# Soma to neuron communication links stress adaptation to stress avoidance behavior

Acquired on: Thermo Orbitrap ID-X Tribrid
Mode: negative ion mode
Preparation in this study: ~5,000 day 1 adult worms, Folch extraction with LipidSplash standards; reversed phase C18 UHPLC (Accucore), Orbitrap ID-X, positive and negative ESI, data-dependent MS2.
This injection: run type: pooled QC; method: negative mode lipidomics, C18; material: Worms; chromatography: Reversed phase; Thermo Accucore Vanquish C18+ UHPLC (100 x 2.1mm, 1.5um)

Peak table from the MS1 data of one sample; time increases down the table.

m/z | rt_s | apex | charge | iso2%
383.222 | 167 | 6.1e4 | - | -
439.110 | 167 | 6.0e4 | - | -
559.276 | 167 | 5.2e4 | - | -
603.302 | 167 | 4.8e4 | - | -
312.254 | 169 | 2.2e5 | 1 | -
372.275 | 169 | 1.5e5 | - | -
473.275 | 169 | 9.2e4 | - | -
288.292 | 169 | 4.8e4 | - | -
328.257 | 169 | 4.4e4 | - | -
536.299 | 170 | 3.8e5 | 1 | -
648.349 | 170 | 1.7e5 | 1 | -
552.330 | 170 | 7.2e4 | - | -
575.271 | 170 | 5.1e4 | - | -
401.290 | 170 | 4.3e4 | - | -
492.309 | 172 | 1.0e5 | - | -
515.322 | 172 | 6.3e4 | - | -
389.290 | 172 | 5.3e4 | - | -
561.255 | 172 | 5.3e4 | - | -
730.352 | 172 | 4.6e4 | - | -
487.255 | 173 | 2.3e5 | 1 | -
397.136 | 173 | 1.5e5 | - | -
593.099 | 173 | 1.0e5 | - | -
599.220 | 173 | 8.7e4 | - | -
516.158 | 173 | 8.6e4 | - | -
515.126 | 173 | 8.6e4 | - | -
598.292 | 173 | 6.8e4 | - | -
567.155 | 173 | 6.5e4 | - | -
301.154 | 173 | 6.3e4 | - | -
379.125 | 173 | 4.8e4 | - | -
330.265 | 175 | 3.0e5 | 1 | -
752.435 | 175 | 7.7e4 | - | -
346.158 | 175 | 5.4e4 | - | -
370.304 | 175 | 5.4e4 | - | -
327.108 | 175 | 4.8e4 | - | -
529.302 | 175 | 4.6e4 | - | -
362.186 | 176 | 2.5e5 | - | -
423.202 | 176 | 1.8e5 | - | -
337.143 | 176 | 1.8e5 | - | -
603.339 | 176 | 1.4e5 | - | -
265.164 | 176 | 7.7e4 | - | -
599.417 | 176 | 6.0e4 | - | -
520.385 | 176 | 5.8e4 | - | -
339.139 | 176 | 5.4e4 | - | -
320.259 | 176 | 5.2e4 | - | -
565.286 | 176 | 4.9e4 | - | -
589.323 | 176 | 4.3e4 | - | -
458.854 | 178 | 3.4e5 | - | -
456.856 | 178 | 3.0e5 | - | -
460.851 | 178 | 1.6e5 | - | -
477.197 | 178 | 4.8e4 | - | -
650.367 | 178 | 4.4e4 | - | -
728.414 | 178 | 4.4e4 | - | -
634.372 | 179 | 2.1e5 | 1 | -
597.289 | 179 | 1.9e5 | - | -
389.327 | 179 | 1.7e5 | - | -
664.382 | 179 | 1.4e5 | - | -
454.858 | 179 | 1.2e5 | - | -
490.293 | 179 | 8.7e4 | - | -
549.255 | 179 | 6.3e4 | - | -
509.260 | 179 | 5.7e4 | - | -
615.300 | 179 | 5.3e4 | - | -
393.176 | 179 | 4.9e4 | - | -
346.260 | 179 | 4.4e4 | - | -
442.206 | 181 | 1.7e5 | - | -
457.102 | 181 | 6.7e4 | - | -
555.279 | 181 | 5.3e4 | - | -
264.160 | 183 | 2.9e5 | - | -
364.204 | 183 | 5.8e4 | - | -
365.212 | 184 | 2.9e5 | 1 | -
530.289 | 184 | 8.5e4 | - | -
492.273 | 186 | 1.6e5 | - | -
554.346 | 187 | 3.8e5 | 1 | -
665.061 | 187 | 1.1e5 | - | -
547.313 | 187 | 6.8e4 | - | -
333.243 | 187 | 4.9e4 | - | -
734.424 | 189 | 2.1e5 | 1 | -
367.089 | 190 | 2.8e5 | - | -
489.279 | 190 | 1.0e5 | - | -
516.158 | 190 | 5.3e4 | - | -
296.259 | 190 | 4.8e4 | - | -
433.280 | 190 | 4.4e4 | - | -
365.164 | 192 | 1.3e5 | - | -
377.164 | 192 | 1.1e5 | - | -
406.296 | 192 | 5.5e4 | - | -
357.204 | 192 | 5.4e4 | - | -
254.220 | 192 | 5.0e4 | - | -
587.307 | 192 | 4.4e4 | - | -
560.297 | 193 | 3.9e5 | 1 | -
957.593 | 193 | 1.5e5 | - | -
425.185 | 193 | 1.2e5 | - | -
999.640 | 193 | 1.2e5 | - | -
377.265 | 193 | 1.1e5 | - | -
360.275 | 193 | 1.0e5 | - | -
573.330 | 193 | 9.3e4 | - | -
350.246 | 193 | 8.7e4 | - | -
436.306 | 193 | 7.2e4 | - | -
413.254 | 193 | 7.2e4 | - | -
642.300 | 193 | 6.3e4 | - | -
535.239 | 193 | 4.7e4 | - | -
652.383 | 193 | 4.4e4 | - | -
1006.684 | 195 | 2.9e5 | 1 | -
342.265 | 195 | 1.0e5 | - | -
566.346 | 195 | 1.0e5 | - | -
460.328 | 195 | 9.1e4 | - | -
742.429 | 195 | 7.2e4 | - | -
501.234 | 195 | 6.9e4 | - | -
435.260 | 195 | 5.4e4 | - | -
313.275 | 196 | 1.9e5 | - | -
411.275 | 196 | 1.4e5 | - | -
662.365 | 196 | 1.1e5 | - | -
666.399 | 196 | 8.3e4 | - | -
288.994 | 196 | 8.1e4 | - | -
447.187 | 196 | 7.2e4 | - | -
297.098 | 196 | 6.3e4 | - | -
531.244 | 196 | 5.5e4 | - | -
397.259 | 196 | 5.4e4 | - | -
373.259 | 196 | 4.9e4 | - | -
479.250 | 196 | 4.6e4 | - | -
669.408 | 198 | 3.4e5 | 1 | -
381.141 | 198 | 2.9e5 | - | -
513.369 | 198 | 1.8e5 | - | -
1108.753 | 198 | 1.7e5 | 1 | -
1115.797 | 198 | 1.5e5 | 1 | -
573.390 | 198 | 1.5e5 | 1 | -
506.325 | 198 | 9.4e4 | - | -
590.380 | 198 | 9.4e4 | - | -
682.393 | 198 | 7.9e4 | - | -
519.245 | 198 | 7.3e4 | - | -
529.265 | 198 | 6.0e4 | - | -
575.344 | 198 | 5.6e4 | - | -
589.286 | 198 | 5.5e4 | - | -
288.117 | 198 | 5.2e4 | - | -
751.411 | 198 | 5.1e4 | - | -
434.211 | 198 | 5.0e4 | - | -
499.327 | 198 | 4.9e4 | - | -
411.202 | 198 | 4.9e4 | - | -
404.200 | 198 | 4.7e4 | - | -
690.398 | 198 | 4.6e4 | - | -
310.239 | 199 | 3.2e5 | 1 | -
402.286 | 199 | 1.9e5 | - | -
524.299 | 199 | 8.2e4 | - | -
575.307 | 199 | 5.7e4 | - | -
381.204 | 199 | 5.0e4 | - | -
437.239 | 199 | 4.9e4 | - | -
390.286 | 199 | 4.9e4 | - | -
369.228 | 199 | 4.7e4 | - | -
311.113 | 199 | 4.4e4 | - | -
561.328 | 199 | 4.3e4 | - | -
325.129 | 201 | 6.5e4 | - | -
298.239 | 201 | 6.2e4 | - | -
646.371 | 201 | 4.7e4 | - | -
344.280 | 202 | 1.6e5 | - | -
447.064 | 202 | 1.3e5 | - | -
441.212 | 202 | 4.9e4 | - | -
766.451 | 202 | 4.5e4 | - | -
263.202 | 204 | 1.4e5 | - | -
696.408 | 204 | 5.7e4 | - | -
560.297 | 205 | 2.0e5 | - | -
716.414 | 205 | 6.8e4 | - | -
693.092 | 207 | 8.1e4 | - | -
531.281 | 207 | 7.2e4 | - | -
371.244 | 207 | 7.0e4 | - | -
353.197 | 207 | 5.7e4 | - | -
562.315 | 207 | 5.7e4 | - | -
341.233 | 208 | 1.3e5 | - | -
325.238 | 208 | 1.1e5 | - | -
461.312 | 208 | 9.4e4 | - | -
345.228 | 208 | 9.0e4 | - | -
455.265 | 208 | 4.7e4 | - | -
423.311 | 208 | 4.6e4 | - | -
561.335 | 210 | 2.4e5 | - | -
575.093 | 210 | 1.8e5 | - | -
319.228 | 210 | 1.7e5 | - | -
285.244 | 210 | 1.3e5 | - | -
361.133 | 210 | 1.2e5 | - | -
299.223 | 210 | 9.2e4 | - | -
624.332 | 210 | 8.5e4 | - | -
724.441 | 210 | 7.9e4 | - | -
277.181 | 210 | 6.3e4 | - | -
415.270 | 210 | 6.0e4 | - | -
455.301 | 210 | 5.0e4 | - | -
384.283 | 210 | 4.9e4 | - | -
283.228 | 211 | 2.0e5 | - | -
606.378 | 211 | 1.6e5 | - | -
367.285 | 211 | 1.4e5 | - | -
513.129 | 211 | 1.4e5 | - | -
507.332 | 211 | 1.1e5 | - | -
774.456 | 211 | 7.5e4 | - | -
501.307 | 211 | 7.1e4 | - | -
315.254 | 211 | 5.7e4 | - | -
511.364 | 211 | 5.1e4 | - | -
435.151 | 213 | 2.0e5 | - | -
455.338 | 213 | 1.2e5 | - | -
417.176 | 213 | 1.2e5 | - | -
944.549 | 213 | 1.1e5 | - | -
576.330 | 213 | 1.0e5 | - | -
447.311 | 213 | 8.8e4 | - | -
961.548 | 213 | 7.8e4 | - | -
499.364 | 213 | 7.2e4 | - | -
441.285 | 213 | 6.9e4 | - | -
